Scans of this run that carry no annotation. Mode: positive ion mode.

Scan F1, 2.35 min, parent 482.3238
-----
63.007,13
116.110,30
188.844,10
191.108,10
195.187,10
204.845,14
219.097,11
264.096,11
283.299,12
288.866,10
291.694,12
324.376,10
332.296,13
341.297,100
344.245,15
344.801,19
383.162,10
-----

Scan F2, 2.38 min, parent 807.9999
-----
121.063,9
145.115,8
197.198,8
252.046,7
274.064,10
282.979,7
286.733,8
316.356,8
419.910,8
431.137,7
471.181,8
472.503,8
480.125,8
511.351,7
515.856,9
516.365,8
523.109,8
527.084,8
532.213,9
559.955,7
564.545,7
570.023,15
570.466,8
615.394,8
620.513,7
647.573,9
651.247,8
684.886,9
758.940,8
768.491,18
808.000,100
-----

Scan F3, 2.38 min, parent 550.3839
-----
45.061,14
58.930,5
60.082,23
86.098,19
104.113,22
104.145,7
105.132,5
144.125,6
144.908,5
166.039,6
183.165,6
184.070,77
184.185,6
217.201,100
238.287,6
273.969,5
319.101,26
379.226,6
395.161,6
399.306,5
445.426,9
532.392,12
532.504,5
550.386,23
-----

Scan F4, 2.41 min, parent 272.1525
-----
43.029,18
45.044,37
45.066,21
113.870,19
146.079,34
149.055,23
156.801,17
167.181,25
170.045,29
190.095,100
191.196,17
231.156,15
237.764,17
257.030,28
-----

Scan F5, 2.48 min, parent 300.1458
-----
60.936,4
67.055,4
90.001,3
93.061,17
93.086,3
106.065,100
106.115,4
108.983,4
147.031,9
161.104,34
161.141,5
162.201,4
195.982,5
227.113,4
249.888,4
300.145,3
-----

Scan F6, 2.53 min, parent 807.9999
-----
51.962,5
56.086,6
171.078,31
200.997,9
224.161,6
231.194,6
237.906,5
241.204,5
279.139,5
279.839,5
287.900,5
313.199,5
368.399,5
373.821,5
376.156,9
441.986,5
470.421,5
491.574,18
495.731,8
530.734,10
540.434,5
544.633,5
564.006,8
573.451,7
622.534,6
651.365,6
652.729,6
765.666,5
808.006,100
-----

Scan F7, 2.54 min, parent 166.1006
-----
42.035,41
42.058,14
94.062,100
95.066,31
99.130,10
107.073,36
147.995,11
160.076,14
164.083,10
-----

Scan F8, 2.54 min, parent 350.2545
-----
61.009,40
87.061,100
87.113,12
101.131,10
113.119,9
116.061,14
140.988,9
147.981,9
154.807,9
230.862,9
237.259,9
261.125,9
329.172,13
-----

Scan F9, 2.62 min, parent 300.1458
-----
46.026,6
50.047,3
93.060,23
101.941,3
106.063,100
106.115,7
120.990,3
147.031,15
156.821,3
168.044,26
168.099,11
168.130,4
178.154,3
195.935,5
196.008,12
252.092,4
275.980,3
282.121,5
-----

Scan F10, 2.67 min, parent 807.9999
-----
49.913,9
50.983,8
117.876,7
123.894,7
206.914,7
219.958,9
221.037,9
231.062,8
237.047,7
240.241,8
277.192,12
279.933,9
291.027,10
364.824,8
437.361,7
510.392,7
523.123,7
542.691,14
563.903,7
563.953,19
568.073,11
578.110,7
582.677,12
584.689,8
610.837,7
653.962,8
660.396,8
705.598,12
713.623,9
728.305,9
739.868,8
759.606,7
763.085,10
779.171,9
799.539,13
808.003,100
-----

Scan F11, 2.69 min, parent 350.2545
-----
41.914,7
45.033,38
59.031,16
87.064,100
107.966,19
115.088,21
117.072,8
141.007,7
178.023,7
188.813,7
202.019,7
222.002,7
231.106,7
241.186,7
262.149,7
270.699,8
-----

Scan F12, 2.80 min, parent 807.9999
-----
40.920,4
90.060,12
94.117,4
157.838,4
163.995,4
248.194,4
264.984,5
293.236,4
326.199,4
348.392,6
415.058,5
426.094,4
480.767,11
490.743,5
530.174,4
537.527,5
570.114,4
580.336,4
675.982,7
777.311,5
791.112,5
807.995,100
-----

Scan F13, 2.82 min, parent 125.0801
-----
40.249,9
42.040,25
57.873,13
68.048,100
81.794,11
84.038,25
84.143,10
91.467,9
95.274,11
97.168,9
-----

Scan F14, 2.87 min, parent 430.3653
-----
45.047,100
54.927,3
81.072,6
99.050,3
154.187,3
166.216,3
180.987,3
211.805,3
233.102,3
264.175,4
311.290,25
351.983,3
358.163,2
387.229,4
413.211,3
-----

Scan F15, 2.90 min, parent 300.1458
-----
45.037,13
55.056,8
79.056,27
93.054,23
93.872,5
106.068,100
108.983,10
136.084,20
137.006,5
137.065,5
159.063,16
175.085,6
181.133,4
196.016,7
208.044,17
281.735,5
297.124,4
300.144,63
-----

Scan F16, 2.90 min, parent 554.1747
-----
64.023,26
73.059,9
118.970,8
126.911,9
207.908,9
208.035,18
212.942,7
223.061,100
223.116,10
224.191,12
235.934,8
254.010,8
256.102,6
266.987,24
267.064,10
268.022,6
281.059,13
300.958,8
341.023,16
344.788,15
355.072,83
355.142,13
356.269,10
371.093,8
388.001,8
415.034,10
444.768,8
485.939,11
497.460,8
520.660,16
524.174,8
-----

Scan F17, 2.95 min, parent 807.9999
-----
54.923,7
64.082,8
76.918,9
115.111,41
176.188,64
246.839,8
306.685,8
315.937,12
342.829,10
432.247,7
440.984,8
476.369,15
501.902,8
516.078,7
533.619,9
546.552,8
566.304,42
566.499,7
591.644,11
639.849,7
678.348,9
692.302,7
701.385,7
719.758,8
768.920,17
807.993,100
-----

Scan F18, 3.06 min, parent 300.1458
-----
41.041,21
43.051,27
59.032,14
68.950,8
88.973,5
89.050,6
92.059,9
93.059,37
93.089,7
106.066,100
106.130,18
128.046,9
137.000,17
163.092,37
163.143,10
164.094,29
164.129,10
208.051,9
224.199,7
228.868,7
272.012,6
282.138,11
295.319,6
295.350,8
-----

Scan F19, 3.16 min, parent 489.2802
-----
89.055,22
90.972,13
90.990,7
101.865,8
129.049,7
138.067,14
139.117,12
166.973,23
248.873,8
278.226,8
365.047,9
380.793,10
385.177,10
421.301,100
421.385,15
427.272,25
475.747,9
-----

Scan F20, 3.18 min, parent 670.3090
-----
40.909,11
53.906,14
75.975,11
211.217,19
222.765,10
232.094,12
232.180,25
234.981,12
255.284,13
299.227,15
299.269,15
329.076,38
329.163,15
336.782,13
359.011,12
385.148,15
409.070,24
422.716,23
453.996,11
474.879,10
525.582,15
527.981,11
541.147,53
541.837,22
544.166,10
548.401,21
568.929,13
595.867,11
597.214,100
597.278,26
597.621,20
599.068,17
634.109,13
653.283,100
653.448,15
653.492,12
-----

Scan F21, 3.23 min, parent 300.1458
-----
45.032,34
54.024,6
58.952,5
60.966,17
74.059,5
90.958,5
93.060,25
94.988,4
106.065,100
108.988,8
109.092,14
118.992,15
172.073,10
192.833,4
241.945,4
249.118,4
-----

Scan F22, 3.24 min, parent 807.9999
-----
40.975,22
115.071,91
130.904,23
140.925,27
142.149,21
197.077,22
209.264,25
228.850,21
241.302,27
257.787,30
312.760,23
335.654,21
433.214,22
470.745,22
497.779,21
528.610,25
554.640,47
554.749,24
609.418,22
623.493,21
650.705,26
675.970,100
700.518,24
740.852,34
752.340,20
-----

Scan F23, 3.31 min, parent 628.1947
-----
73.048,6
89.054,7
98.902,4
117.092,12
150.808,6
204.832,4
220.883,4
223.063,17
247.919,4
267.017,16
267.083,5
267.158,5
276.839,9
278.792,4
281.054,37
281.123,5
282.078,6
289.774,8
310.318,5
341.030,23
351.301,4
355.064,100
355.274,7
371.112,21
374.020,4
379.226,5
429.086,18
429.262,9
450.541,4
485.315,6
583.593,4
-----

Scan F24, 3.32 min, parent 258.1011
-----
53.923,4
58.062,14
73.010,5
93.061,32
93.098,10
105.861,12
106.065,100
106.896,10
106.943,4
120.914,4
133.016,20
133.056,8
133.093,5
162.200,7
179.198,5
206.807,4
224.957,5
226.242,5
229.120,9
238.032,7
245.840,5
247.001,5
-----

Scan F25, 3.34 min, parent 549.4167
-----
45.037,27
60.985,10
76.959,8
89.058,66
133.080,100
177.114,13
177.158,8
183.148,9
210.848,13
231.022,8
251.736,9
265.985,10
268.153,11
308.286,9
312.943,9
357.684,8
365.306,8
378.275,9
457.245,8
482.771,8
531.022,14
532.833,8
-----

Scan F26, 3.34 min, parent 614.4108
-----
52.919,5
59.891,4
87.028,5
89.076,7
91.973,4
117.095,10
166.024,4
192.213,4
223.078,4
241.802,6
257.280,4
288.192,4
296.303,4
324.034,4
350.905,4
366.658,4
374.808,4
415.043,6
442.009,4
445.990,4
467.869,4
512.625,4
516.012,6
547.320,5
585.175,4
595.583,7
614.404,100
-----

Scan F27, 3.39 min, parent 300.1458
-----
43.022,11
43.055,37
45.033,13
45.058,7
80.058,8
86.884,6
93.062,12
106.062,100
106.130,6
139.052,10
156.059,9
180.023,23
215.791,7
236.086,20
251.217,10
282.128,39
-----

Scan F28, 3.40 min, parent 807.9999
-----
58.988,4
59.050,4
71.100,4
98.047,10
98.081,4
143.852,4
156.125,4
265.321,4
317.267,4
339.857,4
347.662,4
410.868,4
413.006,5
434.914,4
466.107,6
529.104,4
544.300,5
564.996,6
565.898,4
675.967,10
681.734,4
687.429,4
696.720,4
713.193,4
742.305,4
747.633,4
749.476,4
769.006,4
808.000,100
-----

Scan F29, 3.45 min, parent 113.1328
-----
44.366,77
62.820,100
76.440,85
82.951,92
83.313,70
-----

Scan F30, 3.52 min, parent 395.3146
-----
40.036,46
68.004,45
71.087,46
116.918,62
129.997,46
192.795,46
208.189,45
278.308,49
305.932,59
334.163,46
341.108,100
373.876,71
-----

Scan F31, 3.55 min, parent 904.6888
-----
45.032,100
45.063,23
87.044,7
87.077,7
89.056,95
133.084,59
133.118,15
139.085,12
211.103,13
221.131,11
276.849,6
309.227,9
312.182,8
326.376,7
332.381,6
397.223,9
403.774,8
415.338,9
433.296,9
485.376,7
491.494,7
511.255,8
515.244,6
553.026,12
563.155,6
590.635,7
593.819,7
629.964,6
650.087,6
697.046,7
746.445,6
794.204,9
795.416,7
809.799,7
813.253,11
904.691,80
-----

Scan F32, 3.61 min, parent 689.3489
-----
69.046,100
72.089,5
83.083,6
115.031,4
221.850,4
256.095,5
259.276,16
269.822,4
302.376,5
323.849,5
348.296,5
371.127,4
379.260,4
380.454,5
402.420,5
408.263,6
434.387,4
449.018,5
463.842,4
466.741,4
522.287,8
527.165,4
534.310,4
560.352,5
630.387,8
-----

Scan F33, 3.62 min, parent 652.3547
-----
77.950,6
147.118,16
149.965,5
168.938,4
199.164,5
220.798,4
220.900,5
227.215,4
236.837,4
251.731,4
306.767,4
334.352,7
334.394,4
335.181,17
352.057,4
358.065,4
365.791,4
392.746,5
396.719,4
404.662,4
410.728,6
413.867,5
484.453,4
484.978,4
509.178,32
509.541,6
522.677,4
565.235,27
565.299,9
621.311,100
621.486,4
621.550,4
625.233,6
643.693,4
649.635,5
-----

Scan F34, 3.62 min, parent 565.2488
-----
72.026,14
98.044,25
98.064,15
175.968,15
213.165,14
220.158,16
223.045,52
224.871,14
235.880,14
238.153,30
271.192,41
279.106,26
297.124,20
310.672,15
353.417,14
355.162,14
357.001,16
360.427,14
379.698,17
420.442,14
423.893,15
431.818,16
453.119,40
509.193,100
509.262,24
509.304,15
518.339,93
528.326,16
541.130,17
541.999,14
565.242,21
-----

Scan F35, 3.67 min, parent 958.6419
-----
57.081,5
85.109,2
213.161,6
218.236,3
271.205,11
271.270,3
272.906,2
279.116,3
279.139,2
305.158,3
335.172,5
453.123,3
480.680,3
508.117,3
509.195,17
510.169,4
565.243,13
565.345,2
566.239,7
572.241,2
621.313,100
621.472,5
621.521,2
622.301,4
624.560,2
875.894,2
-----

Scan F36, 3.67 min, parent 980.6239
-----
75.901,8
138.908,13
148.925,8
158.865,10
162.973,32
163.877,9
167.136,8
179.798,16
273.105,9
298.244,9
303.144,12
330.289,9
360.330,13
360.393,8
438.852,9
512.886,8
551.183,8
564.519,8
585.036,10
603.420,9
634.687,12
638.259,9
643.298,100
643.491,15
644.285,30
644.347,12
675.209,9
707.052,8
716.601,8
736.777,9
767.825,8
853.057,9
869.297,18
935.817,12
939.671,19
966.850,8
-----

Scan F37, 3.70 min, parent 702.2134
-----
126.123,5
213.116,17
213.150,3
219.868,4
223.065,12
256.737,4
262.884,4
266.248,4
270.076,3
273.998,4
281.049,19
281.115,5
313.693,3
319.029,3
323.828,4
340.934,11
341.016,38
355.069,100
355.123,20
355.231,4
355.395,4
362.382,3
371.103,17
371.835,9
393.909,8
429.095,16
435.058,3
496.205,4
506.146,4
543.603,3
579.879,3
579.949,4
590.300,6
638.078,8
664.256,3
690.838,4
-----

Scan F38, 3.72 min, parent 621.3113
-----
41.037,16
57.070,44
58.895,8
69.941,7
101.033,7
126.925,8
131.073,12
133.090,42
136.105,9
188.916,7
215.134,12
218.007,7
223.050,59
243.183,25
271.199,49
271.986,8
279.113,33
281.176,7
335.176,32
335.256,7
377.096,20
397.057,11
433.042,17
453.122,67
478.371,7
501.915,7
509.185,100
510.177,23
512.431,7
565.249,65
565.547,14
579.363,8
621.320,91
-----

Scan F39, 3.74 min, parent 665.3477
-----
45.044,100
72.002,8
88.908,6
106.965,9
128.033,6
139.043,7
147.094,6
216.052,7
223.057,15
235.211,6
246.180,7
299.028,6
314.663,6
342.785,6
418.105,7
449.675,7
468.044,7
480.792,9
516.522,7
517.005,7
521.901,6
524.437,10
562.991,8
621.288,10
626.408,9
634.036,10
634.083,7
644.915,6
658.641,6
-----

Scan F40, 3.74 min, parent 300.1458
-----
42.920,5
43.058,19
76.007,4
87.044,4
88.080,7
89.015,4
93.058,23
106.066,100
106.106,22
109.085,7
115.142,4
122.129,5
148.099,6
200.024,5
210.184,8
218.058,9
218.100,4
274.331,4
282.883,5
298.373,4
300.143,41
-----

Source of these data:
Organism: Rattus norvegicus
Study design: Rats were fed diets differing in starch type (control amylopectin starch, high-amylose resistant starch, whole grain waxy flour, whole grain high-amylose flour). Plasma metabolites, especially indoles and bile salts that gut microbiota may modify, were profiled by mass spectrometry.
Method: lipidomics CSH MS/MS positive
Treatment: resistant starch (high-amylose starch)
Material: plasma
Group: pooled sample per diet group
Study: Metabolomics Workbench ST000343 - GNPS - Modification of metabolites by gut microbiota in response to diet
Repository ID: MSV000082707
